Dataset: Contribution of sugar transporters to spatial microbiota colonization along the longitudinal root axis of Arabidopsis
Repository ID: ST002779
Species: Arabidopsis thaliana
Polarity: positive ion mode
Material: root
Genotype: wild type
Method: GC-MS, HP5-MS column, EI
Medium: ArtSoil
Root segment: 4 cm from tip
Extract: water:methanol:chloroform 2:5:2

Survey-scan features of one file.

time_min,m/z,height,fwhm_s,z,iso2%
15.51,116.027,1.0e4,2,-,-
15.51,83.083,1.0e4,2,-,-
15.51,171.080,9.9e3,2,-,-
15.51,72.038,9.5e3,2,-,-
15.51,229.157,8.6e3,2,1,-
15.51,187.111,8.4e3,2,-,-
15.51,269.257,8.0e3,2,1,-
15.51,257.188,7.6e3,2,1,-
15.51,159.081,7.4e3,2,1,-
15.51,97.097,7.0e3,2,-,-
15.51,111.079,6.8e3,2,-,-
15.51,227.143,6.5e3,1,-,-
15.51,97.063,6.0e3,2,-,-
15.51,271.204,6.0e3,2,-,-
15.51,69.029,5.9e3,2,-,-
15.51,85.046,5.8e3,2,-,-
15.51,109.099,5.5e3,2,-,-
15.51,215.141,4.8e3,2,-,-
15.51,157.066,4.8e3,2,1,-
15.51,213.126,4.7e3,2,-,-
15.51,99.063,4.7e3,2,-,-
15.51,299.235,4.6e3,1,1,13
15.51,89.040,4.6e3,2,-,-
15.51,93.068,4.3e3,2,-,-
15.51,195.171,4.0e3,2,-,-
15.51,199.111,3.9e3,2,1,-
15.51,71.084,3.6e3,1,-,-
15.51,91.053,3.5e3,2,-,-
15.51,107.083,3.1e3,2,-,-
15.51,188.116,3.0e3,1,-,-
15.51,255.173,2.7e3,2,-,-
15.51,172.088,2.4e3,1,-,-
15.51,135.114,2.2e3,2,-,-
15.51,77.022,1.4e4,4,-,-
15.51,243.172,1.0e4,1,1,-
15.51,84.055,4.3e3,2,-,-
15.51,241.157,4.0e3,2,-,-
15.51,173.095,3.8e3,2,-,-
15.51,112.086,3.7e3,2,-,-
15.51,105.034,3.7e3,2,-,-
15.51,283.203,3.5e3,2,1,-
15.51,121.099,2.8e3,2,-,-
15.51,83.048,3.2e3,2,-,-
15.51,111.111,2.8e3,2,-,-
15.51,319.149,2.2e3,2,-,-
15.52,217.102,1.9e4,2,1,11
15.52,204.096,7.1e3,2,-,-
15.52,169.065,7.0e3,2,1,-
15.52,243.117,5.2e3,2,-,-
15.52,271.113,4.9e3,2,-,-
15.52,191.087,3.8e3,2,1,-
15.57,205.102,3.7e3,2,1,-
15.58,189.074,2.9e3,3,-,-
15.58,282.182,2.3e3,2,-,-
15.58,333.131,1.2e4,2,1,17
15.58,292.128,1.0e4,2,1,15
15.58,305.136,7.1e3,2,1,25
15.58,319.150,6.6e3,2,1,-
15.58,221.080,2.4e3,2,-,-
15.61,234.030,2.9e3,2,1,-
15.64,146.060,4.5e3,1,-,-
15.67,143.037,4.7e3,2,-,-
15.67,144.043,3.6e3,2,-,-
15.67,89.039,2.5e3,3,-,-
15.67,232.078,2.3e3,2,-,-
15.68,147.169,2.5e3,2,-,-
15.69,207.030,2.2e3,13,-,-
15.73,117.042,3.2e3,3,-,-
15.76,147.173,2.4e3,3,-,-
15.78,207.033,2.4e3,3,-,-
15.80,333.132,1.2e4,2,1,17
15.80,117.038,5.4e3,3,-,-
15.80,129.042,4.8e3,1,-,-
15.80,292.130,4.4e3,2,-,-
15.80,143.051,2.4e3,2,-,-
15.80,327.267,2.2e3,2,1,-
15.81,122.095,6.2e3,2,-,-
15.81,136.111,4.7e3,2,-,-
15.81,69.068,4.4e3,3,-,-
15.81,83.082,2.7e3,2,-,-
15.81,81.068,2.5e3,5,-,-
15.81,97.096,2.4e3,3,-,-
15.82,80.046,2.7e3,22,-,-
15.82,189.084,1.5e4,2,1,-
15.82,359.134,7.1e3,2,1,22
15.82,374.157,5.3e3,2,1,21
15.82,261.110,3.0e3,3,-,-
15.82,67.053,2.8e3,7,-,-
15.82,100.022,7.6e3,5,-,-
15.83,131.034,6.2e3,19,-,-
15.83,173.057,3.0e3,3,-,-
15.83,133.038,2.4e3,1,-,-
15.85,133.034,2.5e3,1,-,-
15.86,215.089,2.8e3,2,-,-
15.87,131.058,1.1e4,1,-,-
15.87,170.043,6.2e3,2,-,-
15.87,128.049,6.1e3,2,-,-
15.87,115.048,5.6e3,2,-,-
15.87,241.078,3.1e3,2,-,-
15.87,187.069,3.1e3,2,-,-
15.87,156.033,2.8e3,2,-,-
15.87,200.061,2.6e3,2,-,-
15.87,126.027,2.4e3,1,-,-
15.87,130.062,1.6e4,2,-,-
15.87,202.067,1.3e4,2,1,-
15.87,158.057,1.1e4,2,-,-
15.87,257.105,1.1e4,2,-,-
15.87,186.069,1.1e4,2,-,-
15.87,102.044,7.3e3,2,-,-
15.87,232.112,6.9e3,2,-,-
15.87,132.056,6.9e3,2,-,-
15.87,213.081,6.3e3,2,-,-
15.87,89.038,6.1e3,2,-,-
15.87,84.026,5.8e3,2,-,-
15.87,142.055,5.1e3,2,-,-
15.87,116.049,4.8e3,2,-,-
15.87,185.066,4.7e3,2,-,-
15.87,216.083,4.1e3,2,-,-
15.87,101.038,3.8e3,2,-,-
15.87,143.055,3.7e3,3,-,-
15.87,172.048,3.4e3,2,-,-
15.87,184.050,3.2e3,2,-,-
15.87,174.054,2.9e3,2,-,-
15.87,114.034,2.9e3,2,-,-
15.87,63.021,2.6e3,2,-,-
15.87,233.113,2.3e3,2,-,-
15.87,153.044,2.2e3,2,-,-
15.87,91.053,2.2e3,6,-,-
15.87,171.055,6.9e3,2,-,-
15.87,188.083,4.8e3,2,-,-
15.87,127.034,4.0e3,2,-,-
15.87,259.256,3.4e3,1,-,-
15.87,174.060,3.3e3,1,-,-
15.87,230.100,2.5e3,1,-,-
15.88,207.045,2.4e3,2,-,-
15.89,383.147,2.6e3,2,1,22
15.93,437.196,4.7e3,11,-,-
15.93,361.162,1.4e4,2,1,-
15.93,307.147,2.7e3,2,-,-
15.94,323.115,3.9e3,1,-,-
15.94,338.132,3.1e3,2,1,-
15.95,133.013,3.5e3,2,-,-
15.95,307.149,3.5e3,6,-,-
15.97,207.058,3.6e3,1,-,-
15.97,322.122,6.0e3,5,-,-
15.97,262.082,3.7e3,5,-,-
15.97,277.141,2.3e3,4,-,-
15.98,306.143,3.1e3,3,-,-
15.98,205.102,1.1e4,5,-,-
15.98,319.152,1.0e4,5,1,-
15.98,103.055,8.5e3,6,1,-
15.98,117.036,7.5e3,5,-,-
15.98,129.035,7.3e3,4,-,-
15.98,331.152,6.1e3,4,-,-
15.98,157.066,4.4e3,5,-,-
15.98,133.012,5.2e3,3,-,-
15.98,133.044,4.7e3,5,-,-
15.98,221.081,4.1e3,2,-,-
15.98,229.103,3.2e3,2,-,-
15.99,169.065,1.7e4,2,1,8
15.99,243.118,1.3e4,2,1,-
15.99,271.114,1.2e4,2,1,-
15.99,129.068,9.7e3,2,-,-
15.99,191.089,8.8e3,1,1,10
15.99,305.137,4.1e3,5,-,-
15.99,206.101,3.5e3,3,-,-
15.99,332.156,3.4e3,2,-,-
15.99,249.075,3.2e3,5,-,-
15.99,203.088,2.7e3,2,-,-
15.99,163.091,2.3e3,3,-,-
15.99,220.087,2.2e3,2,-,-
16.06,117.038,4.0e3,4,-,-
16.07,129.036,2.4e3,3,-,-
16.09,127.023,3.2e3,148,-,-
16.11,143.050,8.9e3,2,1,-
16.11,245.103,2.8e3,2,-,-
16.11,131.033,1.6e4,3,1,-
16.11,189.073,9.5e3,2,-,-
16.11,243.118,8.2e3,2,1,-
16.11,134.045,4.9e3,2,-,-
16.11,177.073,4.7e3,2,-,-
16.11,215.089,4.0e3,2,-,-
16.11,150.050,3.8e3,3,-,-
16.11,304.128,3.3e3,2,-,-
16.11,161.079,2.9e3,2,-,-
16.11,81.032,2.5e3,2,-,-
16.11,307.287,2.3e3,1,-,-
16.12,291.122,1.9e4,2,1,-
16.12,393.169,1.7e4,2,1,20
16.12,205.095,1.1e4,2,-,-
16.12,293.133,9.7e3,2,1,-
16.12,343.151,8.8e3,2,1,-
16.12,419.183,8.4e3,2,1,23
16.12,157.065,5.8e3,2,-,-
16.12,612.288,4.9e3,2,-,-
16.12,206.094,4.9e3,3,-,-
16.12,230.109,4.5e3,2,-,-
16.12,190.080,4.0e3,2,-,-
16.12,417.169,3.7e3,2,1,-
16.12,203.086,3.7e3,2,-,-
